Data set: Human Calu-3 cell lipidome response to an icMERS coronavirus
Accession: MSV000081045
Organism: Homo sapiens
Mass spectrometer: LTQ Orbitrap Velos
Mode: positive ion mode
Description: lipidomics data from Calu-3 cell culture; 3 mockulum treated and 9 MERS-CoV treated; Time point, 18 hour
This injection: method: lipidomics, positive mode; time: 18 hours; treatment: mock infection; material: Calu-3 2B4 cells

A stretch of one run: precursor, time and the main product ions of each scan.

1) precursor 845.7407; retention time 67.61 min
high (above 40% of base peak)	183.988
mid (10-40%)	704.733 / 827.853
low (below 10%)	184.949 / 660.698

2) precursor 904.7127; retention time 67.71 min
high (above 40% of base peak)	184.006 / 283.239 / 844.724 / 845.688
mid (10-40%)	309.233 / 594.625 / 603.540 / 629.717 / 886.966 / 887.990
low (below 10%)	255.215 / 281.288 / 311.350 / 576.699 / 581.621 / 592.689 / 596.747 / 605.494 / 622.541 / 630.586 / 633.601 / 634.763 / 647.607 / 720.819 / 721.770 / 829.872 / 843.785 / 846.662 / 869.032 / 869.900 / 886.065

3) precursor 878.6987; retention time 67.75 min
high (above 40% of base peak)	184.041 / 819.752
mid (10-40%)	604.659 / 818.786
low (below 10%)	255.281 / 283.244 / 437.469 / 451.508 / 465.464 / 493.563 / 549.589 / 577.632 / 579.609 / 605.630 / 695.807 / 860.836 / 861.861

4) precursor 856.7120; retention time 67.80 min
high (above 40% of base peak)	183.959
low (below 10%)	184.961 / 715.675 / 797.662 / 838.898

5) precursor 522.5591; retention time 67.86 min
high (above 40% of base peak)	522.557
low (below 10%)	97.101 / 111.117 / 184.073 / 272.295 / 300.326

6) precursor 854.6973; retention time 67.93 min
high (above 40% of base peak)	183.986
mid (10-40%)	794.706 / 795.747
low (below 10%)	504.526 / 606.782 / 607.669 / 713.710 / 811.726 / 836.984 / 837.937

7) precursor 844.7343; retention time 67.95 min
high (above 40% of base peak)	183.984
mid (10-40%)	185.001 / 659.752 / 703.745 / 826.921
low (below 10%)	720.724 / 785.595 / 825.887

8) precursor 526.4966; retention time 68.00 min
high (above 40% of base peak)	526.498
low (below 10%)	507.569

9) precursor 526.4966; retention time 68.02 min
high (above 40% of base peak)	526.634
mid (10-40%)	525.781

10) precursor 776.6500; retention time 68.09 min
high (above 40% of base peak)	183.951
low (below 10%)	185.005 / 385.219 / 390.375 / 392.329 / 577.544 / 591.595 / 635.683 / 733.601 / 758.712 / 759.771

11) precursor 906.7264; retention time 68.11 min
high (above 40% of base peak)	184.013 / 521.600 / 579.575 / 631.633 / 889.859
mid (10-40%)	185.041 / 283.320 / 284.241 / 309.357 / 395.349 / 409.444 / 429.235 / 437.537 / 451.471 / 465.512 / 479.538 / 493.592 / 507.599 / 535.585 / 549.595 / 563.615 / 577.704 / 592.746 / 607.722 / 649.811 / 650.870 / 765.921 / 824.822 / 846.936 / 847.780 / 863.813 / 888.008 / 888.926
low (below 10%)	605.710 / 723.821 / 846.263

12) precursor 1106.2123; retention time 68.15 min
high (above 40% of base peak)	552.609 / 553.611 / 554.614
low (below 10%)	296.331 / 297.335 / 535.601 / 555.616

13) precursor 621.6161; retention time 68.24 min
high (above 40% of base peak)	225.121 / 239.222 / 297.253 / 309.293 / 347.349 / 365.315
mid (10-40%)	113.061 / 127.057 / 141.105 / 155.128 / 169.097 / 183.107 / 197.122 / 211.129 / 253.280 / 281.316 / 379.451 / 397.466 / 407.436 / 425.460 / 453.513 / 463.521 / 592.761 / 593.723 / 602.703 / 603.637 / 604.633
low (below 10%)	151.096 / 257.218 / 267.310 / 369.446 / 393.452 / 481.451 / 561.533 / 565.460 / 585.468

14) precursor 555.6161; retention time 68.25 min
high (above 40% of base peak)	296.332 / 297.335 / 298.338 / 536.605 / 555.617
mid (10-40%)	301.329 / 537.608
low (below 10%)	269.304 / 283.319 / 284.323 / 299.341 / 300.326 / 302.333 / 325.366 / 326.370

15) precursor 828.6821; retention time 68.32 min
high (above 40% of base peak)	184.007
low (below 10%)	392.309 / 490.414 / 687.678 / 768.693 / 769.665 / 810.807 / 811.698

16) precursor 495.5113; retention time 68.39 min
high (above 40% of base peak)	439.278 / 495.505
mid (10-40%)	243.174 / 257.222 / 271.241 / 285.300 / 299.346 / 327.383 / 341.391 / 355.390 / 369.433 / 383.445 / 411.453 / 440.349 / 477.447 / 478.562
low (below 10%)	125.023 / 139.124 / 149.081 / 153.147 / 191.215 / 195.170 / 205.199 / 209.185 / 215.220 / 219.228 / 223.223 / 227.212 / 229.207 / 241.218 / 255.209 / 265.326 / 279.252 / 363.445 / 391.430 / 435.329

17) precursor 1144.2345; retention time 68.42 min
high (above 40% of base peak)	592.733
mid (10-40%)	552.832 / 1126.081
low (below 10%)	400.836 / 506.562 / 507.422 / 512.531 / 532.573 / 533.438 / 540.541 / 541.545 / 543.621 / 556.639 / 557.656 / 566.755 / 583.534 / 585.567 / 594.291 / 714.692 / 758.749 / 838.928 / 877.852 / 909.861 / 914.180 / 933.873 / 953.318 / 969.152 / 1003.941 / 1021.139 / 1028.214 / 1041.619 / 1049.444 / 1084.108 / 1099.854 / 1127.047 / 1131.970

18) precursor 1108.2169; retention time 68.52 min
high (above 40% of base peak)	553.741 / 554.716 / 555.700
mid (10-40%)	552.771
low (below 10%)	556.702

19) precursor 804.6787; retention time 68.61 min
high (above 40% of base peak)	184.022
mid (10-40%)	533.568 / 605.651
low (below 10%)	184.983 / 507.574 / 519.530 / 520.625 / 521.620 / 522.613 / 531.570 / 547.607 / 549.664 / 559.639 / 561.616 / 563.606 / 619.698 / 663.735 / 745.810 / 786.935 / 787.827

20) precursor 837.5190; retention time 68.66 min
high (above 40% of base peak)	445.454 / 463.445
mid (10-40%)	340.001 / 820.518
low (below 10%)	347.385 / 778.682 / 819.890

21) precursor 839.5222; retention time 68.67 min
high (above 40% of base peak)	463.518 / 465.526 / 780.676
mid (10-40%)	342.054 / 464.510 / 779.764 / 822.499
low (below 10%)	292.184 / 320.156 / 340.088 / 341.075 / 351.369 / 363.438 / 461.469 / 564.598 / 654.656 / 659.822 / 762.503 / 792.643 / 795.750 / 796.770 / 821.407

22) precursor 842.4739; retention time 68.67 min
high (above 40% of base peak)	184.073
mid (10-40%)	495.441 / 842.476
low (below 10%)	451.415 / 521.456 / 569.456 / 597.487 / 625.518

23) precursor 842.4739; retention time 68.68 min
high (above 40% of base peak)	825.750 / 842.476
mid (10-40%)	183.966 / 495.452 / 521.496 / 597.549 / 625.578
low (below 10%)	269.263 / 285.208 / 287.230 / 295.167 / 313.218 / 369.245 / 392.284 / 420.419 / 423.460 / 451.505 / 476.500 / 523.557 / 543.460 / 569.481 / 571.448 / 575.542 / 701.754 / 782.103 / 782.765 / 783.733 / 807.744 / 823.830 / 825.008

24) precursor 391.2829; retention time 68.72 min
high (above 40% of base peak)	148.934 / 279.113
mid (10-40%)	113.000 / 166.981 / 261.027 / 373.307
low (below 10%)	278.093 / 294.319 / 331.305 / 349.221 / 374.259

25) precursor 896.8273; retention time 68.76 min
high (above 40% of base peak)	184.073
mid (10-40%)	207.998
low (below 10%)	95.085 / 124.999 / 185.077 / 479.482 / 689.635 / 711.631

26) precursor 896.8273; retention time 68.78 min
high (above 40% of base peak)	879.795
mid (10-40%)	451.515 / 455.402 / 479.576 / 493.517 / 549.485 / 599.612 / 624.584 / 625.614 / 689.735 / 693.661 / 735.730 / 749.795 / 811.727 / 836.633 / 837.645 / 838.671 / 861.842 / 878.987
low (below 10%)	423.427 / 427.299 / 441.430 / 465.568 / 483.396 / 492.453 / 507.571 / 551.460 / 577.558 / 598.935 / 600.577 / 641.534 / 711.840 / 791.688 / 809.667 / 819.835 / 878.230

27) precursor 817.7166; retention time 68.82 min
high (above 40% of base peak)	183.983
mid (10-40%)	676.714 / 799.845
low (below 10%)	184.976 / 393.366 / 550.601 / 632.778 / 693.810 / 758.627 / 799.151 / 800.834

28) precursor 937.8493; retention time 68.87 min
high (above 40% of base peak)	852.771
mid (10-40%)	877.619 / 879.816 / 919.251 / 919.945 / 920.928
low (below 10%)	382.423 / 395.475 / 460.520 / 537.664 / 538.689 / 552.644 / 568.603 / 580.586 / 593.715 / 608.662 / 625.698 / 636.559 / 638.665 / 639.457 / 653.854 / 655.673 / 677.624 / 681.578 / 706.721 / 746.167 / 754.949 / 776.854 / 782.901 / 796.968 / 849.979 / 855.857 / 874.807 / 878.865 / 881.843 / 929.376

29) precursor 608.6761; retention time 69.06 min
high (above 40% of base peak)	591.691
mid (10-40%)	590.814
low (below 10%)	139.036 / 153.048 / 341.393 / 356.420 / 370.407 / 552.450

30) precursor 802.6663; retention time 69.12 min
high (above 40% of base peak)	183.978
low (below 10%)	545.586 / 566.684 / 661.658 / 759.764 / 783.797 / 784.795

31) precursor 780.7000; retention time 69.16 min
high (above 40% of base peak)	495.467 / 507.492 / 509.503 / 521.514 / 535.514
mid (10-40%)	481.466 / 523.506 / 537.473 / 549.539 / 563.562 / 577.556 / 763.744
low (below 10%)	339.275 / 353.297 / 367.361 / 437.419 / 451.448 / 465.477 / 467.419 / 479.499 / 493.516 / 591.662 / 656.679 / 721.552 / 762.830

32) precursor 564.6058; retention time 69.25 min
high (above 40% of base peak)	548.725

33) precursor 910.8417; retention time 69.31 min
high (above 40% of base peak)	469.450 / 507.593 / 852.880 / 893.167 / 893.876
mid (10-40%)	441.355 / 455.456 / 562.671 / 577.711 / 580.632 / 593.652 / 624.637 / 629.732 / 634.724 / 635.778 / 639.760 / 651.791 / 721.824 / 735.908 / 777.782 / 791.782 / 805.864 / 825.836 / 847.670 / 850.947 / 851.865 / 853.950 / 863.707 / 875.970 / 892.429
low (below 10%)	213.200 / 525.551 / 563.596 / 628.570 / 693.842 / 763.934

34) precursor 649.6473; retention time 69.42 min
high (above 40% of base peak)	239.228 / 297.263 / 337.367 / 375.410 / 393.376
mid (10-40%)	126.988 / 141.135 / 155.091 / 169.133 / 183.098 / 197.171 / 211.079 / 225.228 / 253.294 / 257.285 / 267.298 / 281.257 / 295.324 / 351.374 / 379.404 / 435.503 / 607.635 / 631.702
low (below 10%)	179.105 / 207.142 / 221.166 / 235.201 / 263.324 / 319.397 / 339.286 / 369.445 / 397.416 / 425.517 / 453.486 / 593.478 / 632.621

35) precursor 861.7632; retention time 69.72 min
high (above 40% of base peak)	184.073
mid (10-40%)	185.076 / 186.077 / 313.249
low (below 10%)	124.999 / 154.138 / 163.069 / 288.943 / 288.956 / 365.113 / 431.123 / 453.510 / 514.976 / 593.289 / 593.365 / 639.866 / 643.254 / 650.048 / 671.582 / 680.002

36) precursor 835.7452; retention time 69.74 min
high (above 40% of base peak)	184.073 / 723.583 / 779.646
mid (10-40%)	652.598
low (below 10%)	90.036 / 121.063 / 128.883 / 142.078 / 146.982 / 150.130 / 165.881 / 185.076 / 344.762 / 502.217 / 516.208 / 574.213 / 628.812 / 741.983 / 784.587

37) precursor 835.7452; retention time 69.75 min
high (above 40% of base peak)	779.742
mid (10-40%)	776.693 / 818.896
low (below 10%)	184.122 / 505.519 / 523.539 / 535.600 / 536.647 / 537.586 / 550.696 / 561.663 / 563.758 / 564.572 / 566.671 / 576.676 / 579.608 / 590.638 / 597.662 / 625.567 / 639.707 / 653.602 / 711.822 / 723.660 / 748.647 / 775.787 / 817.255 / 818.001

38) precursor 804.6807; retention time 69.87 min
high (above 40% of base peak)	184.008
low (below 10%)	184.956 / 547.506 / 548.634 / 549.624 / 550.575 / 575.687 / 576.592 / 605.627 / 785.830 / 786.889 / 787.809

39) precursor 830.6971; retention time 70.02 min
high (above 40% of base peak)	184.009
low (below 10%)	573.607 / 574.620 / 602.628 / 689.810 / 812.833

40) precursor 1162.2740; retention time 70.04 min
high (above 40% of base peak)	580.861 / 581.737 / 582.607
